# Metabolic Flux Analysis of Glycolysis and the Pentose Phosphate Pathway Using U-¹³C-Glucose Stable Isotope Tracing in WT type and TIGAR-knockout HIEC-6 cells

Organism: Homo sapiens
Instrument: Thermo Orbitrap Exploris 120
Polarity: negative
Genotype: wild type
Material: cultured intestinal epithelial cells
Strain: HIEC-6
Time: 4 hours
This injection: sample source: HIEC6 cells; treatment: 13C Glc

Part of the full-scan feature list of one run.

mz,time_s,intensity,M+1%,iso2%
114.934,290,8.1e5,-,-
196.903,290,4.4e5,-,-
177.903,290,2.8e5,-,-
311.045,290,2.7e5,-,-
209.060,290,1.4e6,7,5
335.090,290,1.3e6,12,5
275.068,290,2.5e5,-,-
135.895,290,2.2e5,-,-
203.023,290,1.7e5,-,-
529.162,290,1.7e5,13,-
114.949,291,2.7e5,-,-
201.025,291,1.2e6,-,-
118.927,291,4.5e5,-,-
236.953,291,1.1e6,5,-
176.895,291,8.7e5,-,-
118.970,291,1.7e5,-,-
237.953,292,1.7e5,15,-
196.910,293,2.6e5,-,-
135.895,293,2.5e5,-,-
645.989,293,1.4e5,-,-
480.985,293,4.0e5,-,-
492.990,294,1.6e5,-,-
201.025,294,1.3e6,-,-
562.988,294,2.0e5,-,-
217.003,294,4.7e5,-,-
398.982,295,2.9e5,-,-
271.001,295,2.3e5,-,-
236.971,295,1.4e6,-,-
563.986,295,1.8e5,-,-
114.934,296,6.6e5,-,-
203.023,296,2.1e5,-,-
201.025,296,1.3e6,-,-
193.065,296,2.8e5,-,-
176.895,296,7.4e5,-,-
481.983,296,6.1e5,-,-
135.895,296,3.4e5,-,-
118.970,296,2.0e5,-,-
116.972,299,5.8e5,-,-
316.979,299,2.3e5,-,-
203.023,300,2.1e5,-,-
168.989,301,2.9e5,-,-
78.959,301,1.6e5,-,-
218.958,302,2.6e5,-,-
159.939,302,2.1e5,-,-
266.909,302,3.3e5,-,-
165.040,302,1.4e5,-,-
118.927,303,3.6e5,-,-
272.007,303,2.5e5,-,-
460.058,303,2.3e5,-,-
542.061,303,2.0e5,21,-
351.971,303,1.9e5,-,-
451.086,303,1.0e6,14,-
140.012,303,8.4e5,-,-
152.996,303,5.5e5,-,-
299.026,303,5.4e5,-,-
330.987,303,2.7e5,10,-
137.892,303,1.8e5,-,-
296.052,303,8.3e5,8,-
201.071,303,6.5e5,-,-
217.059,303,6.3e5,-,-
78.959,303,4.0e5,-,-
568.205,303,3.9e5,9,-
378.055,303,2.2e5,-,-
556.165,303,1.9e5,-,-
533.090,303,1.6e5,-,-
400.037,303,1.6e5,-,-
314.930,303,1.5e5,-,-
329.989,303,1.5e5,-,-
615.093,303,1.4e5,18,-
216.099,303,1.4e5,-,-
284.920,303,3.0e5,-,-
273.883,304,2.6e5,-,-
272.883,304,1.1e6,-,-
176.895,304,8.8e5,-,-
99.926,304,3.6e5,-,-
114.949,304,2.5e5,-,-
192.911,304,9.5e5,-,-
304.979,304,4.6e5,-,-
177.895,304,1.5e5,-,-
167.997,305,2.2e5,-,-
177.903,305,2.5e5,-,-
235.980,305,1.9e5,-,-
176.895,308,5.9e5,-,-
99.926,308,2.9e5,-,-
142.020,309,2.3e5,-,-
521.983,309,1.5e5,-,-
176.895,310,5.8e5,-,-
346.056,311,2.2e5,11,-
136.892,312,1.4e6,-,-
203.023,312,3.1e5,-,-
78.959,312,2.6e5,-,-
306.077,313,3.3e5,12,11
176.895,313,6.0e5,-,-
203.023,313,3.0e5,-,-
283.029,313,2.1e5,-,-
99.045,313,2.4e5,-,-
161.046,313,7.2e5,10,26
664.118,314,2.2e5,28,-
190.986,314,2.7e5,-,-
211.929,315,2.2e5,-,-
114.949,315,1.9e5,-,-
236.971,315,1.5e6,-,-
202.026,316,2.6e5,-,-
318.077,316,2.1e5,13,15
114.949,317,2.9e5,-,-
132.900,317,2.6e5,-,-
684.084,317,3.6e5,19,7
744.106,317,1.8e5,23,-
662.102,318,1.4e6,23,8
667.119,318,5.4e5,18,6
562.036,318,3.9e5,17,-
190.986,318,2.0e5,-,-
644.039,318,1.9e5,31,-
567.053,318,1.6e5,-,-
545.071,318,1.5e6,10,4
176.895,318,7.1e5,-,-
148.052,318,2.9e5,-,-
168.028,318,2.9e5,-,-
130.042,318,2.1e5,-,-
150.059,318,4.1e5,-,-
853.119,318,1.9e5,32,-
238.940,318,1.5e5,-,-
831.138,319,2.0e5,41,-
167.967,319,1.4e6,-,-
103.059,319,1.4e6,10,-
84.939,319,7.5e5,-,-
263.993,319,2.0e5,24,-
360.048,319,1.5e5,-,-
262.985,319,9.3e5,12,26
151.063,319,6.6e5,-,-
231.099,319,4.5e5,-,-
374.005,319,3.2e5,-,-
133.014,319,2.1e5,-,-
274.950,319,1.9e5,-,-
141.988,319,1.6e5,-,-
85.939,319,1.5e5,-,-
181.976,319,1.4e6,7,19
215.961,319,1.1e6,5,19
243.976,319,1.0e6,11,20
201.981,319,9.9e5,12,26
350.016,319,9.8e5,11,-
166.960,319,8.9e5,-,-
371.001,319,7.0e5,-,-
86.954,319,6.0e5,-,-
528.080,319,4.1e5,-,-
541.033,319,3.9e5,52,-
228.961,319,3.9e5,-,-
351.026,319,3.9e5,16,37
249.985,319,2.8e5,-,-
103.949,319,2.7e5,-,-
303.084,319,2.6e5,-,-
140.981,319,2.6e5,-,-
550.062,319,2.3e5,-,-
564.025,319,2.3e5,-,-
530.087,319,2.2e5,49,-
403.556,319,2.0e5,-,-
133.052,319,2.0e5,-,-
156.960,319,1.9e5,-,-
248.978,319,1.8e5,-,-
187.976,319,1.8e5,-,-
112.012,319,1.6e5,-,-
375.019,319,1.5e5,-,-
201.071,320,1.3e6,14,9
359.045,320,1.2e6,-,-
98.939,320,1.1e6,-,-
84.939,320,1.0e6,-,-
261.987,320,8.7e5,9,41
246.971,320,8.6e5,-,-
191.020,320,8.4e5,-,-
349.019,320,8.0e5,10,38
98.025,320,8.0e5,10,25
371.998,320,7.4e5,-,-
187.984,320,6.3e5,-,-
140.984,320,6.2e5,-,-
132.049,320,6.1e5,-,-
105.066,320,5.2e5,-,-
138.949,320,4.5e5,-,-
352.023,320,4.1e5,34,-
209.950,320,3.9e5,-,-
163.966,320,3.7e5,-,-
244.974,320,3.6e5,-,-
137.965,320,3.6e5,-,-
540.036,320,3.5e5,-,-
563.015,320,3.4e5,-,-
71.014,320,2.7e5,-,-
565.022,320,2.6e5,-,-
373.008,320,2.5e5,-,-
198.958,320,2.5e5,-,-
147.043,320,2.5e5,-,-
121.970,320,2.4e5,-,-
562.018,320,2.3e5,-,-
543.041,320,2.2e5,31,-
231.974,320,2.1e5,-,-
372.996,320,1.8e5,-,-
323.948,320,1.8e5,-,-
113.926,320,1.8e5,-,-
168.967,320,1.6e5,-,-
298.130,320,1.6e5,-,-
250.988,320,1.4e5,-,-
745.005,320,1.4e5,65,54
202.079,320,1.4e6,16,-
186.981,320,1.3e6,10,6
203.087,320,1.1e6,-,-
131.045,320,7.0e5,-,-
339.070,320,6.9e5,29,26
102.932,320,6.0e5,-,-
111.009,320,5.0e5,-,-
372.963,320,4.9e5,-,-
193.026,320,4.7e5,20,-
361.052,320,4.6e5,38,30
225.981,320,3.7e5,-,-
168.970,320,3.4e5,-,-
337.050,320,3.0e5,-,-
320.098,320,2.8e5,-,-
132.923,320,2.4e5,-,-
734.058,320,2.2e5,48,43
317.992,320,2.1e5,-,-
228.945,320,2.0e5,-,-
169.974,320,2.0e5,-,-
339.002,320,1.9e5,-,-
225.966,320,1.8e5,-,-
266.909,320,1.6e5,-,-
180.842,320,1.6e5,-,-
354.030,320,1.4e5,-,-
542.031,320,1.4e5,-,-
132.030,320,1.0e6,-,-
170.035,320,4.2e5,-,-
148.050,320,3.9e5,-,-
218.942,320,3.5e5,-,-
218.067,320,3.3e5,-,-
239.077,320,2.8e5,-,-
173.009,320,2.6e5,-,-
195.051,320,2.3e5,-,-
221.077,320,2.3e5,-,-
211.028,320,1.8e5,-,-
552.069,320,1.6e5,-,-
203.056,320,1.6e5,-,-
178.844,320,1.6e5,-,-
253.987,320,1.4e5,-,-
252.038,320,1.4e5,-,-
168.989,321,3.3e5,-,-
250.031,321,4.9e5,-,-
301.065,321,3.2e5,-,-
115.004,321,2.4e5,-,-
125.965,321,1.5e5,-,-
88.040,321,6.3e5,-,-
357.983,321,1.4e5,-,-
120.032,322,1.8e5,-,-
217.854,322,6.9e5,-,-
247.971,322,5.3e5,10,45
316.890,322,4.6e5,29,8
426.162,322,1.8e5,-,-
240.871,322,1.6e5,-,-
192.911,322,1.2e6,-,-
248.969,322,9.8e5,10,15
114.934,322,7.3e5,-,-
238.913,322,3.8e5,-,-
177.895,322,1.4e5,-,-
236.953,322,8.0e5,-,-
273.883,322,2.4e5,13,-
225.099,322,2.1e5,-,-
176.895,323,1.1e6,-,-
177.903,323,3.7e5,-,-
114.934,323,7.8e5,-,-
132.900,323,3.1e5,-,-
236.015,323,1.4e5,-,-
203.023,323,2.9e5,-,-
176.895,325,7.7e5,-,-
135.895,325,6.2e5,-,-
203.023,325,2.7e5,-,-
399.980,325,2.3e5,-,-
238.969,325,2.4e5,-,-
135.895,326,7.0e5,-,-
305.023,326,2.7e5,-,-
223.020,326,2.1e5,-,-
345.142,326,1.6e5,-,-
283.029,326,1.5e5,-,-
114.934,327,5.9e5,-,-
211.929,327,2.8e5,-,-
190.986,327,2.6e5,-,-
387.026,327,1.9e5,-,-
398.982,327,1.7e5,-,-
191.984,328,7.2e5,-,-
481.983,328,3.5e5,-,-
203.023,328,2.6e5,-,-
188.056,328,2.9e5,9,13
116.972,329,4.0e5,-,-
135.895,329,6.9e5,-,-
317.977,329,2.5e5,-,-
480.985,329,2.2e5,-,-
130.051,329,2.3e5,-,-
96.970,329,2.0e5,-,-
323.146,330,2.0e5,-,-
176.895,330,8.4e5,-,-
73.029,330,3.8e5,-,-
99.926,330,3.2e5,-,-
203.023,330,2.0e5,-,-
114.020,330,2.8e5,-,-
273.966,330,2.1e5,-,-
99.009,332,3.4e5,-,-
96.970,332,2.6e5,-,-
174.016,332,2.0e5,-,-
216.945,332,5.1e5,7,9
78.959,332,3.6e5,-,-
99.926,333,3.9e5,-,-
480.184,333,1.6e5,34,-
316.890,333,2.6e5,-,-
636.083,334,3.3e5,-,-
732.041,334,3.0e5,30,-
710.061,334,3.0e5,31,-
631.066,334,2.4e5,38,-
726.034,334,2.0e5,-,-
273.942,334,2.0e5,-,-
656.058,334,1.9e5,-,-
611.091,334,1.3e6,-,-
214.859,334,1.1e6,-,-
180.900,334,1.1e6,-,-
135.895,334,1.0e6,7,26
634.076,334,9.3e5,20,-
78.959,334,7.4e5,-,-
179.892,334,7.3e5,-,-
302.534,334,6.8e5,19,-
706.000,334,6.6e5,26,9
199.851,334,6.4e5,-,-
617.111,334,5.8e5,15,43
650.038,334,4.8e5,24,10
111.020,334,4.7e5,-,-
193.903,334,4.7e5,-,-
662.992,334,4.2e5,43,-
178.884,334,4.0e5,-,-
268.916,334,3.9e5,-,-
114.949,334,3.5e5,-,-
159.939,334,3.3e5,-,-
494.047,334,2.7e5,19,-
563.069,334,2.6e5,14,-
712.020,334,2.6e5,-,-
639.047,334,2.4e5,28,-
634.534,334,2.4e5,49,-
305.544,334,2.1e5,30,-
633.073,334,1.9e5,-,-
645.525,334,1.8e5,73,-
727.982,334,1.6e5,39,-
215.860,334,1.6e5,-,-
364.968,334,1.5e5,-,-
218.852,334,6.1e5,10,-
349.903,334,4.7e5,16,-
132.900,334,4.3e5,-,-
172.001,334,3.5e5,-,-
661.994,334,3.5e5,-,-
269.932,334,3.2e5,22,-
744.995,334,3.2e5,43,11
197.895,334,2.3e5,15,-
222.902,334,2.2e5,-,-
743.997,334,2.1e5,-,-
197.903,334,1.9e5,-,-
801.065,334,1.9e5,15,-
644.031,334,1.8e5,-,-
270.923,334,1.6e5,-,-
748.016,334,1.5e5,-,-
316.779,334,1.4e5,-,-
96.970,334,1.4e6,-,-
399.973,334,1.9e5,-,-
118.927,335,3.7e5,-,-
236.971,335,1.4e6,-,-
272.883,335,1.2e6,-,-
176.895,335,8.7e5,-,-
191.984,335,7.4e5,-,-
300.049,335,4.8e5,10,-
194.910,336,1.6e5,-,-
192.911,336,8.9e5,-,-
399.980,336,2.0e5,-,-
398.982,336,1.5e5,-,-
117.929,337,1.4e6,8,-
274.104,337,1.4e5,-,-
480.985,337,1.9e5,-,-
305.023,337,1.8e5,14,-
223.020,337,1.5e5,-,-
481.983,338,2.7e5,-,-
174.041,338,2.1e5,-,-
137.892,338,2.3e5,-,-
282.958,338,1.4e5,-,-
218.852,339,8.7e5,-,-
199.851,339,7.2e5,-,-
200.851,339,1.5e5,-,-
589.759,339,3.6e5,-,-
169.918,339,1.8e5,-,-
213.908,339,9.3e5,-,-
333.059,339,8.2e5,-,-
567.777,339,6.5e5,-,-
202.969,339,5.3e5,-,-
212.910,339,3.6e5,-,-
336.069,339,2.9e5,-,-
544.797,339,2.6e5,-,-
251.864,339,2.5e5,-,-
349.841,339,1.4e6,-,-
348.843,339,1.0e6,-,-
196.900,339,8.5e5,-,-
318.920,339,4.2e5,-,-
168.921,339,3.5e5,-,-
706.813,339,3.0e5,-,-
